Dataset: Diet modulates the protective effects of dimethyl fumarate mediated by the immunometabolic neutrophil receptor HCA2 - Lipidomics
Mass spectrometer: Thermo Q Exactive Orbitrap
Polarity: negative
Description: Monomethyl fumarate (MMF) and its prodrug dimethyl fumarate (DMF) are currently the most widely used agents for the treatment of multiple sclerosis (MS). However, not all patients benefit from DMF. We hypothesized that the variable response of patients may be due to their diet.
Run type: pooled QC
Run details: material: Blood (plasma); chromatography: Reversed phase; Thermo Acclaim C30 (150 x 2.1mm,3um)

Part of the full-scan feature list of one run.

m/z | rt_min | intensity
1190.4968 | 8.44 | 2.4e5
964.5383 | 8.44 | 2.0e5
928.4868 | 8.44 | 2.0e5
1032.5258 | 8.44 | 1.8e5
1278.3950 | 8.44 | 1.7e5
1268.4383 | 8.44 | 1.0e5
1336.4235 | 8.44 | 7.6e4
810.5660 | 8.44 | 6.8e4
894.5865 | 8.49 | 3.4e5
1200.4511 | 8.49 | 2.8e5
1803.0522 | 8.49 | 2.5e5
1826.0807 | 8.49 | 2.4e5
2598.6411 | 8.49 | 2.4e5
602.4817 | 8.49 | 2.3e5
908.5174 | 8.49 | 2.3e5
1928.0632 | 8.49 | 2.1e5
1606.1039 | 8.49 | 1.8e5
1770.0933 | 8.49 | 1.6e5
847.4903 | 8.49 | 1.5e5
1938.0200 | 8.49 | 1.4e5
1029.4708 | 8.49 | 1.4e5
976.5050 | 8.49 | 1.3e5
2007.0094 | 8.49 | 1.3e5
1632.1182 | 8.49 | 1.2e5
1146.4808 | 8.49 | 1.2e5
907.5100 | 8.49 | 1.1e5
1068.5393 | 8.49 | 1.1e5
1639.0952 | 8.49 | 1.0e5
362.1664 | 8.49 | 8.2e4
1071.5090 | 8.49 | 7.9e4
760.5569 | 8.53 | 3.8e5
1757.0868 | 8.53 | 3.8e5
1860.0854 | 8.53 | 3.4e5
761.5847 | 8.53 | 3.4e5
867.5503 | 8.53 | 3.1e5
893.4960 | 8.53 | 3.1e5
1518.1181 | 8.53 | 2.9e5
1586.1074 | 8.53 | 2.5e5
915.4786 | 8.53 | 2.4e5
1870.0341 | 8.53 | 2.4e5
1767.0388 | 8.53 | 2.2e5
932.5643 | 8.53 | 2.0e5
688.4926 | 8.53 | 1.7e5
764.5557 | 8.53 | 1.6e5
1078.4936 | 8.53 | 1.6e5
1142.4192 | 8.53 | 1.6e5
737.5367 | 8.53 | 1.6e5
557.4572 | 8.53 | 1.5e5
780.5178 | 8.53 | 1.5e5
1149.5542 | 8.53 | 1.5e5
1655.0916 | 8.53 | 1.2e5
2677.5918 | 8.53 | 1.2e5
2600.6325 | 8.53 | 1.1e5
983.4643 | 8.53 | 1.0e5
791.5865 | 8.53 | 9.9e4
393.1004 | 8.53 | 9.4e4
820.5712 | 8.57 | 3.1e5
1750.1201 | 8.57 | 2.9e5
1019.5147 | 8.57 | 2.8e5
1579.1411 | 8.57 | 2.2e5
961.4837 | 8.57 | 2.0e5
1210.4077 | 8.57 | 1.8e5
745.5027 | 8.57 | 1.8e5
1648.1302 | 8.57 | 1.8e5
746.4991 | 8.57 | 1.5e5
1000.5501 | 8.57 | 1.3e5
1893.0615 | 8.57 | 1.2e5
805.5226 | 8.57 | 1.2e5
1003.5237 | 8.57 | 1.1e5
935.5376 | 8.57 | 9.1e4
978.5132 | 8.57 | 6.7e4
893.5650 | 8.57 | 5.7e4
1012.5511 | 8.63 | 3.3e5
1022.5087 | 8.63 | 2.2e5
1025.2526 | 8.63 | 2.2e5
1080.5417 | 8.63 | 1.8e5
818.5167 | 8.63 | 1.6e5
1090.4926 | 8.63 | 1.5e5
890.5923 | 8.63 | 1.4e5
846.5868 | 8.63 | 1.2e5
742.5396 | 8.63 | 1.1e5
1158.4813 | 8.63 | 7.7e4
866.5473 | 8.63 | 7.4e4
559.4731 | 8.63 | 6.9e4
1614.2136 | 8.67 | 3.1e5
1485.2043 | 8.67 | 2.9e5
1553.2017 | 8.67 | 1.5e5
927.5662 | 8.67 | 5.9e4
686.4262 | 8.67 | 4.5e4
721.6106 | 8.71 | 3.7e5
796.6540 | 8.71 | 3.4e5
775.5242 | 8.71 | 3.0e5
996.5565 | 8.71 | 2.8e5
1064.5439 | 8.71 | 2.7e5
950.5503 | 8.71 | 2.5e5
772.6091 | 8.71 | 2.1e5
1424.8265 | 8.71 | 1.8e5
942.5848 | 8.71 | 1.7e5
723.5662 | 8.71 | 1.6e5
886.5530 | 8.71 | 1.5e5
882.5637 | 8.71 | 1.4e5
864.6408 | 8.71 | 1.4e5
1018.5385 | 8.71 | 1.3e5
1028.4949 | 8.71 | 1.2e5
1132.5307 | 8.71 | 1.0e5
666.5099 | 8.71 | 1.0e5
853.4663 | 8.71 | 9.0e4
1488.1676 | 8.71 | 8.6e4
1492.1837 | 8.71 | 7.9e4
932.6295 | 8.71 | 7.3e4
909.5515 | 8.71 | 5.8e4
1082.6377 | 8.71 | 5.5e4
836.5814 | 8.74 | 3.7e5
1054.5883 | 8.74 | 3.6e5
1514.1809 | 8.74 | 3.3e5
1122.5756 | 8.74 | 2.0e5
799.6288 | 8.74 | 1.6e5
958.5059 | 8.74 | 1.4e5
570.5099 | 8.74 | 7.0e4
890.5181 | 8.79 | 3.7e5
990.4647 | 8.79 | 1.8e5
922.4764 | 8.79 | 1.6e5
1048.4985 | 8.79 | 1.6e5
839.5625 | 8.79 | 7.6e4
1098.5104 | 8.83 | 3.3e5
713.5603 | 8.83 | 3.2e5
1694.0809 | 8.83 | 3.2e5
811.5474 | 8.83 | 3.0e5
1176.4529 | 8.83 | 1.6e5
902.5919 | 8.89 | 3.2e5
1632.1089 | 8.89 | 3.1e5
1599.0969 | 8.89 | 1.9e5
1604.0939 | 8.89 | 1.3e5
840.4686 | 8.93 | 3.4e5
908.5624 | 8.93 | 3.2e5
2439.6296 | 8.93 | 2.3e5
2593.6292 | 8.93 | 2.1e5
2536.6048 | 8.93 | 2.0e5
2433.6613 | 8.93 | 2.0e5
2604.5850 | 8.93 | 1.8e5
1554.0722 | 8.93 | 1.7e5
1126.5606 | 8.93 | 1.7e5
2501.6439 | 8.93 | 1.5e5
834.5273 | 8.93 | 1.2e5
629.5142 | 8.98 | 3.3e5
876.5241 | 8.98 | 2.6e5
2331.6730 | 8.98 | 2.4e5
1118.4219 | 8.98 | 2.0e5
1721.0895 | 9.10 | 3.2e5
2477.6361 | 9.10 | 2.5e5
1730.0539 | 9.10 | 2.4e5
311.1683 | 9.10 | 5.6e4
1575.1405 | 9.15 | 3.4e5
884.5657 | 9.15 | 3.2e5
2522.6329 | 9.15 | 2.2e5
2333.6791 | 9.15 | 1.9e5
2308.6592 | 9.15 | 1.9e5
1101.5578 | 9.15 | 1.8e5
2531.5919 | 9.15 | 1.8e5
951.4967 | 9.15 | 1.5e5
946.4950 | 9.15 | 1.3e5
916.5396 | 9.15 | 8.9e4
1550.0920 | 9.22 | 3.8e5
886.5563 | 9.22 | 3.2e5
689.5608 | 9.22 | 2.2e5
1843.0270 | 9.22 | 2.1e5
1619.0907 | 9.22 | 2.0e5
1643.1270 | 9.22 | 2.0e5
279.2326 | 9.22 | 1.8e5
1720.0765 | 9.22 | 1.7e5
1777.0461 | 9.22 | 1.5e5
393.1003 | 9.22 | 1.2e5
2479.6527 | 9.27 | 3.7e5
834.5652 | 9.27 | 3.3e5
1764.0837 | 9.27 | 3.1e5
1577.1117 | 9.27 | 2.6e5
806.4954 | 9.27 | 2.4e5
2394.6925 | 9.27 | 1.5e5
932.5196 | 9.27 | 1.2e5
2557.6098 | 9.27 | 1.1e5
315.0412 | 9.27 | 8.1e4
1732.0645 | 9.33 | 3.7e5
843.5959 | 9.33 | 3.4e5
818.5452 | 9.33 | 2.5e5
452.1497 | 9.33 | 2.4e5
988.5169 | 9.33 | 2.4e5
2505.6679 | 9.33 | 2.1e5
872.5995 | 9.33 | 1.9e5
1758.0750 | 9.33 | 1.9e5
1593.0985 | 9.33 | 1.9e5
452.1135 | 9.33 | 1.8e5
428.0692 | 9.33 | 1.7e5
2574.6624 | 9.33 | 1.6e5
2559.6140 | 9.33 | 1.6e5
1646.1048 | 9.33 | 1.6e5
1018.4824 | 9.33 | 1.4e5
1644.0971 | 9.33 | 1.3e5
2584.6168 | 9.33 | 1.3e5
1603.1256 | 9.33 | 1.2e5
2521.6386 | 9.33 | 1.1e5
